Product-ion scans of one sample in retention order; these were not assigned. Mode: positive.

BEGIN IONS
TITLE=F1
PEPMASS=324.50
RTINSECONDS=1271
69.069 28
89.059 33
95.084 36
109.100 30
112.895 39
121.099 35
133.095 40
139.002 30
147.079 33
151.098 55
157.093 37
185.116 32
197.926 34
199.167 34
207.173 28
277.214 52
282.265 31
285.239 39
289.259 55
299.225 29
301.138 34
304.300 97
305.249 45
306.286 31
307.250 56
309.256 33
311.260 100
311.302 76
312.254 32
312.313 30
313.343 31
315.237 29
317.115 29
319.281 68
320.283 39
321.211 32
END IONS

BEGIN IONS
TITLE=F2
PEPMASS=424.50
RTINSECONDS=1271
129.018 31
133.090 35
185.082 40
239.151 61
259.155 25
277.217 23
329.162 24
357.280 34
359.300 34
361.310 42
373.309 23
375.315 42
377.302 29
383.297 25
385.315 84
386.319 21
387.324 39
389.324 39
391.313 20
401.314 59
403.325 96
404.336 46
405.335 100
407.326 34
409.316 23
411.327 37
413.228 49
413.312 45
415.287 40
415.357 78
417.323 42
418.323 24
419.314 68
420.320 28
421.337 90
422.340 33
END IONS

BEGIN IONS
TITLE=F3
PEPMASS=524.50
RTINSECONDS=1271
223.170 19
277.216 22
279.234 20
281.054 30
327.203 34
377.270 21
405.301 18
455.353 19
457.371 30
465.370 19
473.365 42
475.382 57
476.382 18
483.382 25
491.371 44
493.390 39
501.294 18
501.395 100
502.399 37
503.325 75
503.407 29
504.319 24
505.333 56
506.337 23
507.357 56
508.363 31
509.375 38
513.357 61
514.360 24
515.370 70
516.372 26
517.387 36
519.404 62
520.409 32
521.325 19
521.422 31
END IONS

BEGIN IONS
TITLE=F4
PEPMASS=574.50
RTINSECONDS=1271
133.088 18
279.235 41
309.280 32
371.231 35
501.391 16
517.391 25
519.406 35
521.423 14
535.397 18
537.420 22
550.359 18
550.631 94
551.361 33
551.633 53
552.392 24
553.331 18
553.419 30
555.346 41
557.367 100
558.371 38
559.396 90
559.470 47
560.395 34
560.471 24
561.413 44
561.485 32
562.413 28
563.430 23
565.353 17
567.288 29
569.305 40
570.304 20
570.460 72
571.335 35
571.455 34
572.349 22
END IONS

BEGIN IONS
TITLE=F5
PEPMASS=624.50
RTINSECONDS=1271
133.087 17
184.074 24
309.279 29
355.071 36
415.256 24
437.220 24
511.294 22
591.460 19
601.387 30
601.461 19
602.389 24
603.410 33
603.497 24
605.424 55
606.431 35
607.351 25
607.439 38
608.449 18
609.320 25
609.466 21
610.186 52
611.185 28
611.358 31
612.185 28
613.332 41
613.435 19
614.487 83
615.351 23
615.466 69
616.451 25
617.464 49
618.461 32
619.481 100
620.489 33
621.398 26
621.473 25
END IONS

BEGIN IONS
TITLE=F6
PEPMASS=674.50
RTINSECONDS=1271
133.085 26
184.073 46
309.279 68
429.089 22
459.279 23
650.448 53
651.286 17
651.437 39
652.443 27
653.430 52
654.428 29
655.415 52
656.424 22
657.419 92
658.435 42
658.514 100
659.371 18
659.413 37
659.507 62
660.440 19
661.411 54
662.413 20
663.436 93
664.443 34
665.425 73
666.433 30
667.395 30
669.394 26
670.449 17
671.401 46
672.960 19
END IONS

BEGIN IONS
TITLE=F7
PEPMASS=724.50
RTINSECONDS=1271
133.086 11
184.073 100
309.281 55
310.283 11
682.470 9
701.393 15
701.559 16
702.400 8
702.535 28
703.572 99
704.573 46
705.435 7
705.573 12
706.522 10
707.966 11
708.468 18
708.976 6
709.466 12
712.486 8
716.476 36
716.982 20
717.482 11
717.553 9
718.523 7
718.572 6
719.565 11
720.574 8
721.450 8
722.517 8
END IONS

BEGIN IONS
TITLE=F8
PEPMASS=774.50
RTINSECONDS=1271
133.087 17
184.073 90
309.278 95
310.283 19
751.479 12
751.996 41
752.498 33
753.505 11
754.538 18
755.550 22
756.553 81
757.541 52
758.220 20
758.570 30
759.224 13
759.430 13
759.541 17
760.502 100
761.006 68
761.509 39
762.019 11
764.528 19
765.542 14
767.501 39
768.497 19
768.557 13
769.510 26
770.500 24
771.490 22
772.574 68
END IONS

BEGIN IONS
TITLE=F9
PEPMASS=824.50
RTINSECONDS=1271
133.084 16
184.074 38
309.280 96
310.284 25
796.029 20
796.527 17
802.535 20
803.459 13
803.555 16
804.534 95
805.040 79
805.541 54
806.034 20
806.569 100
807.571 54
809.495 17
810.543 19
811.512 37
812.529 24
813.521 14
814.576 16
815.010 15
815.525 22
815.698 11
816.581 19
817.588 14
818.030 15
818.525 52
819.043 11
819.520 35
819.595 11
820.520 25
821.545 10
END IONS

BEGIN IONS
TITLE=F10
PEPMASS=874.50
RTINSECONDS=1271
309.282 46
577.516 21
599.505 31
603.539 29
627.532 22
628.548 20
850.550 20
852.517 17
853.542 24
854.567 22
855.548 78
856.552 51
857.489 19
857.566 18
858.534 20
859.031 22
859.531 55
860.044 16
860.507 29
860.558 24
862.053 16
862.557 20
863.564 22
864.538 33
865.586 16
866.518 16
868.535 20
869.499 75
869.997 36
870.572 100
871.083 58
871.312 16
871.414 24
871.560 54
872.078 18
872.564 35
END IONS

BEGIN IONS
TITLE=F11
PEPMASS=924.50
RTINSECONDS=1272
555.361 38
627.543 89
628.535 56
629.539 46
887.574 39
900.601 38
901.524 100
902.547 78
903.063 43
903.499 36
903.566 83
904.454 43
904.571 43
905.532 65
906.257 36
906.505 43
907.241 36
907.560 43
908.240 38
908.557 66
911.558 43
912.540 34
913.492 82
913.566 62
914.003 61
914.519 68
914.600 92
915.014 45
915.112 80
915.599 45
915.890 48
920.592 52
921.515 45
922.650 35
END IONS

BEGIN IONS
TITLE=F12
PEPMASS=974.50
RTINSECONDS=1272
491.360 34
503.315 36
507.351 38
508.360 41
513.352 57
515.367 51
525.296 39
529.329 72
531.335 40
545.310 41
553.324 48
571.332 35
579.346 37
950.633 43
951.602 35
952.506 46
955.516 45
956.631 35
957.549 42
958.592 100
959.615 42
961.527 51
961.632 35
963.481 50
963.707 32
964.466 45
964.700 84
965.484 48
965.695 72
967.650 52
969.633 43
971.030 30
971.592 70
END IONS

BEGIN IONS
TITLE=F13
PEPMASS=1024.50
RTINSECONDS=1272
503.313 55
513.329 50
515.368 40
529.323 70
531.339 71
532.348 54
549.344 35
551.309 47
553.324 61
557.365 62
559.402 61
567.281 69
569.300 38
571.356 38
575.368 100
577.391 38
595.337 44
596.332 48
601.337 37
1000.631 50
1002.528 40
1003.579 42
1003.644 51
1005.597 39
1005.742 42
1007.656 73
1009.508 40
1009.671 37
1011.653 40
1012.680 42
1013.628 46
1015.642 46
1016.696 68
1017.617 54
1019.665 36
1021.716 34
END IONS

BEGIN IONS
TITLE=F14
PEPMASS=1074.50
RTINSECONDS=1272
551.321 35
559.411 35
567.286 61
583.282 45
595.328 37
597.349 47
598.344 44
599.353 61
601.316 40
609.300 35
629.314 37
1051.354 40
1055.579 67
1056.585 47
1056.765 44
1057.682 51
1058.472 43
1058.698 59
1059.676 61
1060.610 55
1061.640 73
1061.711 65
1062.564 51
1062.690 36
1063.554 53
1063.691 83
1064.668 41
1065.603 37
1067.643 65
1067.778 41
1068.337 43
1068.645 100
1071.552 49
1071.757 65
END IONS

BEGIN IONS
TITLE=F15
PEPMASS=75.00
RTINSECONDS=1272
51.024 2
53.003 14
53.040 7
53.997 1
54.007 1
55.055 3
58.067 3
59.050 100
60.049 7
60.083 4
61.039 11
65.039 2
67.054 4
68.059 2
69.045 11
70.066 5
72.045 1
72.081 2
END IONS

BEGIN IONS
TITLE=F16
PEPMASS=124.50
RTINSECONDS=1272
51.022 9
55.056 10
58.065 77
59.050 88
59.073 20
60.049 10
61.028 7
65.039 63
67.054 13
69.071 7
72.081 29
73.066 36
77.038 45
79.055 21
86.064 11
91.055 30
92.052 10
93.057 18
100.076 11
103.052 7
105.071 8
106.064 15
107.075 20
107.092 12
108.080 17
109.014 7
109.078 24
114.094 16
117.056 16
118.061 8
118.087 100
119.087 11
120.084 11
121.030 32
121.093 16
122.095 19
END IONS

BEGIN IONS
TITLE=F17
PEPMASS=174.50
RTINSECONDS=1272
55.055 8
57.071 10
59.050 8
65.038 7
67.055 6
73.065 8
77.040 6
79.055 9
83.050 5
91.056 7
93.070 7
102.092 14
105.071 8
107.086 5
112.897 6
115.056 7
118.085 6
121.029 8
130.067 8
133.071 6
135.045 11
135.092 13
149.025 30
149.109 7
150.030 10
151.111 6
152.148 10
157.088 11
158.101 8
158.156 100
159.160 9
162.109 7
163.042 9
163.125 12
170.097 9
172.099 8
END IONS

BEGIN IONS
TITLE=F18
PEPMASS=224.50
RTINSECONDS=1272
57.069 10
69.069 11
77.038 15
81.069 15
91.054 14
93.067 20
95.084 20
105.069 14
107.083 16
115.059 10
119.084 17
121.026 10
121.100 12
129.065 12
131.083 15
133.099 15
135.114 17
145.099 20
149.022 83
149.132 11
159.065 17
163.148 10
177.057 11
177.126 16
191.008 10
203.143 13
205.158 100
206.157 13
207.032 13
210.128 11
214.091 13
217.109 18
217.187 10
219.175 18
220.182 34
222.115 15
END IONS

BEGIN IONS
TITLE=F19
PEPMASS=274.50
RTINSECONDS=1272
57.069 4
67.054 2
69.069 1
71.085 1
81.069 2
83.086 1
95.084 3
107.082 1
119.085 2
121.028 4
121.101 2
125.096 1
133.101 2
135.114 1
137.095 1
149.023 100
149.135 1
150.027 14
151.029 1
159.122 1
161.135 1
179.116 2
201.047 2
205.084 7
206.092 2
241.200 1
251.201 3
253.220 1
254.250 2
256.301 6
259.206 1
261.222 1
263.235 1
269.251 1
270.278 6
271.280 2
END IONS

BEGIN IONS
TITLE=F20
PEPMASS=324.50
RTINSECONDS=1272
69.068 31
89.059 30
91.053 36
95.085 45
107.072 28
109.100 31
112.895 45
114.893 36
135.113 43
147.079 69
151.097 46
185.114 32
229.227 33
263.237 41
277.211 37
279.233 35
281.246 38
285.239 34
289.266 33
297.241 32
301.140 36
302.287 28
304.297 82
305.240 28
305.304 29
307.245 35
308.248 41
311.252 83
311.306 100
312.308 57
313.242 28
314.343 31
315.240 36
317.108 41
319.286 49
321.208 30
END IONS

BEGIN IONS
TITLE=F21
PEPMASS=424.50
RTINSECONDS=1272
129.018 17
133.088 28
177.121 18
185.079 36
239.150 58
319.261 18
329.163 18
331.267 18
357.277 30
359.297 33
361.314 22
369.308 17
373.308 22
375.291 17
375.327 29
377.312 33
385.311 59
387.326 38
391.313 17
401.320 32
403.329 100
404.333 31
405.305 25
405.338 35
407.333 30
413.232 21
413.305 28
413.344 22
415.284 30
415.355 63
417.331 40
418.324 18
419.321 65
420.329 23
421.338 79
422.339 24
END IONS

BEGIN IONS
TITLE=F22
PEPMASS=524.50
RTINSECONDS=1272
223.170 21
277.215 20
281.053 30
327.205 30
341.253 18
377.270 21
405.299 19
439.359 18
455.355 16
457.370 28
465.371 20
473.363 42
475.381 52
476.384 16
483.380 25
491.375 34
493.391 36
501.396 100
502.399 46
503.325 84
503.406 28
504.325 37
505.331 57
506.339 29
507.352 66
508.372 25
509.368 34
513.359 66
514.365 23
515.374 69
516.377 25
517.389 35
519.406 63
520.405 24
521.321 18
521.420 34
END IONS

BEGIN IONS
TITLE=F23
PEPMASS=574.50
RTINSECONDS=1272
133.087 14
279.231 41
309.281 28
371.228 31
517.391 21
519.405 29
521.418 16
535.399 17
537.413 23
550.365 16
550.632 81
551.370 27
551.636 40
552.390 17
553.324 17
553.419 27
554.415 17
555.351 36
557.366 100
558.368 42
559.397 92
559.472 37
560.398 37
560.476 21
561.413 27
561.489 28
562.419 22
563.422 24
565.351 15
565.429 16
567.284 23
569.297 35
569.421 13
570.457 61
571.339 31
571.457 30
END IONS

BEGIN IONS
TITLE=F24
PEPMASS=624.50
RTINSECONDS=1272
133.087 17
184.074 28
309.280 28
355.073 33
415.255 27
437.219 25
511.294 18
601.393 37
601.484 17
602.389 17
603.413 31
603.505 27
604.416 18
605.431 49
606.426 16
607.251 19
607.347 29
607.449 32
609.304 19
609.448 23
610.186 48
611.188 26
611.362 37
612.183 24
613.333 34
613.436 23
614.336 15
614.490 85
615.334 26
615.466 71
616.445 34
617.459 67
618.465 28
619.484 100
620.485 48
621.429 37
END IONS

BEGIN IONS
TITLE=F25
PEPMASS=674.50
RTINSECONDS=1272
133.085 20
184.071 33
309.277 59
429.087 19
459.276 26
650.451 32
651.270 20
651.440 50
653.294 13
653.434 38
654.435 28
655.399 43
656.408 17
657.429 97
658.510 100
659.389 32
659.442 19
659.504 43
660.404 18
661.405 43
662.458 20
663.427 73
664.431 58
665.421 53
666.423 22
667.374 20
667.453 14
669.400 21
671.421 36
672.451 36
END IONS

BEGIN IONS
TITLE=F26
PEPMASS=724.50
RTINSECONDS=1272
133.084 10
177.112 7
184.072 100
185.075 7
309.277 60
310.280 14
701.382 7
701.565 13
702.533 31
703.464 8
703.572 91
704.574 50
705.426 9
705.578 11
706.537 7
707.486 12
707.961 13
708.470 20
709.508 7
711.479 12
712.495 7
713.418 7
715.579 6
716.480 30
716.978 17
717.484 17
717.576 7
718.520 11
719.554 19
END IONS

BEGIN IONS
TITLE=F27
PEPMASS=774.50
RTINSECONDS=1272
133.085 18
184.073 83
309.280 100
310.282 18
751.549 19
751.983 42
752.493 30
753.495 16
754.541 16
755.535 23
756.552 90
757.551 42
758.233 16
758.563 27
759.233 9
759.571 16
760.226 11
760.419 10
760.507 91
761.005 58
761.510 33
762.567 11
764.531 20
765.507 17
767.505 63
768.513 52
769.482 15
770.975 13
771.495 12
772.577 81
774.505 28
END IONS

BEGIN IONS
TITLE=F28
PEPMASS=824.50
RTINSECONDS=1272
133.087 11
184.076 33
309.282 71
310.286 18
785.465 10
796.035 15
796.525 23
797.021 12
802.553 17
803.467 10
804.543 100
805.038 67
805.543 42
806.043 9
806.569 83
807.568 54
808.573 23
809.593 10
810.559 17
811.532 36
812.535 22
813.351 11
814.372 9
814.558 18
814.994 16
815.510 15
816.573 21
817.488 11
818.045 11
818.512 62
819.523 21
820.514 21
821.558 14
822.543 12
END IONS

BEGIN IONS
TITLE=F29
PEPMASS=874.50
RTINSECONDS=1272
309.279 42
551.511 23
577.525 23
579.548 18
591.512 21
599.506 28
603.540 33
604.561 22
627.534 20
628.547 21
850.550 17
852.496 23
853.035 17
853.547 19
853.688 17
854.597 21
855.553 56
856.554 23
857.534 29
858.563 19
859.036 30
859.540 37
861.659 19
862.549 26
863.563 17
866.547 17
869.521 50
869.992 34
870.574 100
871.082 79
871.576 60
872.523 24
END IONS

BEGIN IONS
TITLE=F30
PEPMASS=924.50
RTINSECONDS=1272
627.529 91
628.538 33
871.568 27
901.525 70
901.651 44
901.926 33
902.523 100
903.534 70
904.558 51
904.748 29
905.528 32
906.516 34
907.487 37
909.557 66
910.564 28
911.512 60
912.603 49
913.140 26
913.459 41
913.522 51
914.026 57
914.518 34
914.588 58
915.095 45
915.600 28
917.422 41
919.427 27
919.491 28
919.579 24
920.581 29
921.512 45
922.016 51
922.607 33
922.708 24
END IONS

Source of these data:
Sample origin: Homo sapiens
MS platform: TripleTOF 5600+
Study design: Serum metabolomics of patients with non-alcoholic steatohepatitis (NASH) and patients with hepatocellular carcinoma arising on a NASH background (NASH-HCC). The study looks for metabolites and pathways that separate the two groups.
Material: serum
Clinical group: NASH with hepatocellular carcinoma
Method: SWATH positive mode
Data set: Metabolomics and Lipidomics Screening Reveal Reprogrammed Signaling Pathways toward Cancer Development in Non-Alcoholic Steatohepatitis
